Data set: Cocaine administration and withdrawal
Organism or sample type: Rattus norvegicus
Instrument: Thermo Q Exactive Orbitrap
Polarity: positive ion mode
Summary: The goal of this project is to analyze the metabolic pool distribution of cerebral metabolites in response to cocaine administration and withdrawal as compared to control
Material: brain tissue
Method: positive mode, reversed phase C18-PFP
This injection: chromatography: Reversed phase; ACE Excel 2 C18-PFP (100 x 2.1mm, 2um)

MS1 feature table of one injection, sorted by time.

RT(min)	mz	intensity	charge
5.35	532.3	4.6e4	-
5.35	489.4	3.1e4	-
5.35	576.4	3.0e4	-
5.35	698.9	2.3e4	-
5.35	497.3	8.3e4	-
5.35	461.3	5.1e4	-
5.35	501.3	5.1e4	-
5.35	537.3	4.2e4	-
5.35	550.3	4.2e4	-
5.35	253.2	3.6e4	-
5.35	547.9	3.4e4	-
5.35	238.2	2.7e4	-
5.35	465.3	2.6e4	-
5.35	564.5	2.5e4	-
5.35	811.7	2.3e4	-
5.35	931.8	2.2e4	-
5.36	245.2	9.2e4	-
5.36	471.3	5.2e4	-
5.36	228.4	5.0e4	-
5.36	246.1	4.8e4	-
5.36	517.4	4.7e4	-
5.36	439.6	3.6e4	-
5.36	667.5	3.1e4	-
5.37	237.2	6.3e4	-
5.37	255.1	5.1e4	-
5.37	549.2	4.4e4	-
5.37	518.4	3.7e4	-
5.37	660.6	2.3e4	-
5.37	661.3	8.4e4	-
5.37	536.2	4.5e4	-
5.37	464.4	4.3e4	-
5.37	512.2	3.0e4	-
5.37	524.3	2.8e4	-
5.37	626.6	2.6e4	-
5.37	266.3	2.4e4	-
5.38	614.1	4.6e4	-
5.38	909.6	2.8e4	-
5.39	373.4	4.6e4	-
5.40	368.2	5.9e4	-
5.40	613.5	3.9e4	-
